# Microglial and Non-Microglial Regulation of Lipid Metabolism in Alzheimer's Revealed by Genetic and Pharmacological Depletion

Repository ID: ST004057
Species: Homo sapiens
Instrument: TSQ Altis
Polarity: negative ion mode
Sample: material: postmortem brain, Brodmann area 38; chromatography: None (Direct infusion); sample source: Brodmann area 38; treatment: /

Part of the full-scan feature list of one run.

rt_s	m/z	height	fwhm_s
19	907.5	1.3e5	12
19	715.9	7.0e4	4
19	706.8	6.9e4	11
19	806.2	6.2e4	6
19	920.5	6.2e4	13
19	618.5	6.0e4	16
19	734.8	6.0e4	12
19	724.4	5.6e4	9
19	946.8	5.3e4	8
19	690.7	5.2e4	10
19	877.3	5.1e4	6
19	649.4	5.0e4	29
19	803.3	5.0e4	6
19	878.2	4.9e4	6
19	944.7	4.5e4	23
19	854.9	4.1e4	16
19	934.9	3.8e4	18
19	665.6	3.6e4	22
19	896.4	3.3e4	8
19	928.2	3.2e4	6
19	954.6	2.6e4	10
20	905.7	1.6e5	3
20	791.7	7.7e4	5
20	642.8	6.9e4	42
20	947.6	6.3e4	6
20	802.3	6.0e4	14
20	810.1	5.9e4	9
20	630.6	5.2e4	24
20	631.9	4.8e4	32
20	843.7	4.4e4	10
20	943.9	4.3e4	14
20	985.0	4.1e4	10
20	991.5	3.8e4	7
20	984.5	3.5e4	18
21	697.2	8.1e4	26
21	854.2	6.9e4	7
21	725.7	6.6e4	12
21	707.8	6.3e4	8
21	652.8	5.9e4	2
21	623.8	5.7e4	16
21	646.6	5.5e4	9
21	665.9	5.1e4	4
21	980.7	4.8e4	11
21	705.9	4.6e4	17
21	992.7	4.6e4	11
21	881.4	4.4e4	13
21	929.5	4.3e4	8
21	942.6	4.2e4	18
21	899.1	3.6e4	15
21	894.1	3.4e4	10
22	654.7	8.1e4	11
22	635.0	7.4e4	14
22	689.0	7.3e4	5
22	651.6	6.3e4	7
22	911.1	5.6e4	8
22	915.9	5.5e4	10
22	781.4	5.5e4	6
22	637.8	5.4e4	20
22	913.6	5.4e4	6
22	733.9	5.3e4	8
22	960.6	5.3e4	3
22	612.9	5.2e4	9
22	656.8	5.1e4	10
22	963.6	5.1e4	8
22	653.6	4.9e4	14
22	614.5	4.8e4	22
22	696.6	4.7e4	11
22	998.6	4.6e4	18
22	870.0	4.4e4	26
22	606.3	4.4e4	4
22	617.8	4.3e4	18
22	851.3	4.0e4	17
22	939.3	2.9e4	22
22	926.1	2.6e4	8
22	900.5	1.0e5	5
22	710.9	7.4e4	4
22	761.5	6.7e4	24
22	670.8	6.7e4	14
22	638.2	6.2e4	20
22	666.7	5.9e4	5
22	805.7	5.9e4	12
22	668.9	5.6e4	29
22	627.8	5.6e4	10
22	977.8	5.5e4	10
22	927.5	5.2e4	16
22	958.6	5.1e4	10
22	939.7	5.0e4	4
22	704.2	4.6e4	21
22	948.5	4.1e4	13
22	912.6	4.1e4	14
22	976.1	3.5e4	3
22	994.9	3.5e4	13
22	936.5	3.4e4	17
22	937.9	2.7e4	13
22	967.6	2.6e4	6
23	852.7	8.2e4	27
23	747.2	7.5e4	9
23	681.5	7.1e4	18
23	697.9	7.0e4	10
23	619.7	6.8e4	12
23	785.3	6.2e4	24
23	640.8	6.0e4	10
23	652.3	5.9e4	7
23	643.8	5.7e4	14
23	677.0	5.4e4	6
23	690.2	5.3e4	7
23	705.2	5.1e4	10
23	929.8	4.9e4	10
23	872.0	4.9e4	6
23	633.7	4.8e4	7
23	933.7	4.2e4	17
23	938.9	4.1e4	11
23	970.6	3.9e4	16
23	969.7	3.7e4	9
23	988.7	3.2e4	18
23	994.2	3.2e4	13
23	966.1	3.0e4	6
23	914.0	2.5e4	8
24	762.7	1.5e5	4
24	757.1	1.1e5	10
24	713.0	7.8e4	18
24	675.7	6.5e4	8
24	657.8	5.9e4	15
24	884.4	5.6e4	18
24	691.9	5.5e4	7
24	622.0	5.5e4	7
24	609.7	5.3e4	13
24	901.8	5.2e4	6
24	982.6	4.1e4	15
24	951.9	3.2e4	9
24	963.2	3.2e4	5
25	720.7	7.8e4	14
25	741.9	5.8e4	10
25	661.8	5.8e4	18
25	851.7	5.7e4	11
25	654.1	5.6e4	6
25	859.5	5.4e4	8
25	661.0	4.3e4	9
25	626.5	4.3e4	22
25	960.9	3.7e4	4
25	869.3	3.4e4	11
25	992.1	3.3e4	13
25	975.4	3.3e4	14
26	814.6	9.2e4	18
26	758.7	9.1e4	30
26	822.3	8.7e4	7
26	696.2	8.2e4	10
26	770.0	8.1e4	6
26	605.1	7.4e4	10
26	857.6	7.3e4	17
26	909.7	7.3e4	15
26	601.7	7.1e4	19
26	631.1	6.2e4	13
26	663.7	6.1e4	6
26	979.0	5.2e4	7
26	782.2	4.9e4	12
26	985.5	4.5e4	4
26	946.2	4.2e4	8
26	952.5	3.8e4	6
26	800.3	7.5e4	7
26	759.5	7.4e4	26
26	673.6	6.3e4	6
26	606.8	6.0e4	16
26	603.2	5.5e4	14
26	653.0	5.4e4	6
26	648.9	4.9e4	35
26	879.7	4.8e4	16
26	645.1	4.7e4	10
26	603.9	4.4e4	7
26	909.0	4.1e4	4
26	926.6	4.0e4	18
26	855.5	3.7e4	17
26	974.8	3.7e4	14
26	931.8	3.6e4	10
26	973.7	3.4e4	11
27	731.5	5.6e4	18
27	664.3	5.0e4	6
27	639.1	5.0e4	17
27	957.6	5.0e4	30
27	721.2	4.8e4	7
27	625.9	4.5e4	30
27	610.2	4.5e4	9
27	881.5	3.4e4	7
27	954.4	2.6e4	4
28	699.6	1.0e5	15
28	710.5	9.3e4	30
28	675.3	6.4e4	17
28	853.8	6.2e4	9
28	825.3	5.9e4	5
28	692.7	5.4e4	11
28	667.8	5.0e4	6
28	676.1	4.7e4	7
28	896.1	4.5e4	6
28	943.4	3.8e4	6
28	938.4	3.2e4	8
29	627.0	7.0e4	10
29	645.7	6.4e4	14
29	830.6	6.0e4	22
29	874.0	5.4e4	6
29	827.7	5.3e4	28
29	674.1	4.4e4	6
29	682.1	3.7e4	6
29	990.2	3.3e4	12
29	931.3	2.9e4	10
29	971.1	2.8e4	3
30	741.5	7.8e4	22
30	658.5	7.4e4	20
30	643.3	6.5e4	5
30	613.3	6.0e4	9
30	625.2	6.0e4	8
30	980.3	5.4e4	18
30	671.4	5.3e4	10
30	612.3	4.5e4	20
30	993.3	4.0e4	15
30	628.9	6.2e4	32
30	691.0	5.3e4	15
30	640.5	4.6e4	13
30	655.5	3.9e4	10
30	633.4	3.4e4	8
31	723.5	8.8e4	14
31	756.4	8.0e4	5
31	600.9	7.0e4	8
31	614.9	6.7e4	10
31	799.4	6.4e4	18
31	666.9	6.3e4	13
31	996.7	6.1e4	4
31	692.2	5.3e4	10
31	879.3	4.1e4	7
31	953.1	3.7e4	18
31	853.1	3.3e4	6
32	621.3	7.9e4	15
32	614.0	6.5e4	6
32	715.4	6.4e4	23
32	662.4	5.5e4	7
32	955.5	5.3e4	10
32	649.7	5.0e4	4
32	642.4	4.8e4	8
32	611.0	4.8e4	13
32	707.2	4.4e4	17
32	733.7	4.0e4	6
32	644.2	3.9e4	9
32	900.1	3.4e4	10
33	737.4	8.8e4	14
33	740.5	8.7e4	18
33	738.9	8.5e4	19
33	858.9	7.1e4	7
33	771.9	5.7e4	6
33	669.8	4.3e4	6
33	674.6	3.8e4	10
33	646.2	3.2e4	9
33	989.1	3.1e4	9
34	806.7	9.7e4	17
34	703.8	6.5e4	10
34	605.1	5.8e4	9
34	672.2	5.1e4	4
34	880.6	5.1e4	37
34	691.4	4.6e4	14
34	624.2	4.5e4	6
34	621.7	3.8e4	7
34	994.6	3.6e4	17
34	979.3	3.6e4	5
34	964.1	3.1e4	10
34	948.9	2.7e4	6
34	798.6	8.7e4	22
34	683.6	8.4e4	18
34	757.3	7.4e4	7
34	732.2	6.8e4	12
34	721.7	6.4e4	14
34	968.5	5.6e4	8
34	637.3	5.4e4	16
34	920.2	5.3e4	10
34	936.2	5.2e4	11
34	760.0	5.0e4	5
34	941.7	4.5e4	42
34	912.9	4.4e4	13
34	668.1	3.9e4	4
35	659.5	8.3e4	32
35	736.4	8.0e4	6
35	857.5	7.6e4	15
35	627.6	7.4e4	6
35	695.1	5.7e4	15
35	733.2	5.5e4	28
35	639.9	5.1e4	4
35	881.8	4.6e4	7
35	954.9	4.3e4	14
36	739.5	8.1e4	19
36	859.7	7.5e4	35
36	658.2	7.3e4	6
36	607.9	4.9e4	16
36	978.5	4.6e4	18
36	950.3	3.1e4	4
37	725.2	6.6e4	6
37	782.0	6.0e4	8
37	698.2	5.8e4	16
37	670.0	5.8e4	4
37	987.1	3.8e4	14
37	984.0	3.1e4	7
38	602.7	6.9e4	22
38	953.7	4.6e4	8
38	928.8	4.4e4	3
38	946.2	3.0e4	20
38	806.4	8.2e4	4
38	665.0	6.0e4	24
38	977.6	5.8e4	5
38	722.1	5.7e4	6
38	912.2	4.8e4	5
38	916.1	4.2e4	10
38	942.3	3.1e4	8
38	705.3	3.1e4	5
39	787.9	1.0e5	6
39	611.5	6.8e4	7
39	853.5	6.3e4	13
39	637.8	5.1e4	10
39	901.6	4.9e4	10
39	676.2	3.8e4	5
39	962.1	3.0e4	7
39	927.2	2.7e4	9
39	926.2	1.8e4	7
40	800.3	6.6e4	7
40	670.9	6.0e4	14
40	991.3	5.8e4	5
40	870.8	5.3e4	9
40	662.5	5.1e4	9
40	617.4	4.5e4	19
40	831.4	4.5e4	14
40	734.3	4.4e4	5
40	984.7	3.6e4	18
41	960.7	4.5e4	14
41	668.5	4.2e4	5
41	992.0	2.8e4	14
42	724.3	1.1e5	13
42	716.3	1.0e5	6
42	693.1	8.3e4	5
42	714.0	8.0e4	8
42	815.4	7.1e4	29
42	705.9	6.4e4	10
42	809.2	6.4e4	7
42	622.2	6.0e4	6
42	656.7	5.7e4	17
42	645.1	5.4e4	6
42	940.6	5.3e4	6
42	983.6	3.0e4	13
42	995.0	3.0e4	11
42	710.5	9.9e4	7
42	734.8	8.0e4	5
42	633.0	6.7e4	38
42	660.9	6.7e4	17
42	650.4	6.6e4	6
42	921.9	5.6e4	18
42	831.7	5.6e4	34
42	616.3	5.3e4	6
42	618.6	4.9e4	23
42	664.1	4.9e4	14
42	944.9	4.7e4	11
42	633.7	4.5e4	4
42	869.5	4.5e4	10
42	968.7	4.3e4	16
42	993.0	4.3e4	6
42	948.1	4.1e4	15
42	925.6	4.1e4	43
43	646.1	6.6e4	7
43	603.1	6.3e4	5
43	664.7	4.7e4	9
43	955.1	4.6e4	10
43	990.7	4.5e4	10
43	638.5	4.4e4	12
43	881.7	3.3e4	7
44	642.4	5.2e4	15
44	763.1	5.1e4	9
44	855.4	4.8e4	14
44	986.6	4.7e4	24
44	630.6	4.6e4	6
44	932.3	4.5e4	4
44	882.2	4.0e4	7
44	930.6	3.3e4	6
44	938.5	3.2e4	14
45	760.9	8.0e4	7
45	915.2	6.7e4	5
45	649.8	6.5e4	10
45	718.9	6.3e4	17
45	958.7	6.0e4	10
45	707.6	5.5e4	9
45	647.9	5.3e4	18
45	907.4	4.7e4	10
45	657.6	4.5e4	6
45	950.6	4.1e4	17
45	974.4	4.0e4	5
45	829.3	3.7e4	13
45	998.0	3.3e4	5
46	718.0	6.4e4	6
46	770.1	6.2e4	6
46	867.6	5.5e4	11
46	947.7	3.7e4	8
46	981.2	3.7e4	18
46	961.3	3.5e4	17
46	897.3	3.0e4	14
47	782.9	6.3e4	6
47	681.0	5.3e4	4
47	894.5	4.9e4	19
47	965.7	3.8e4	11
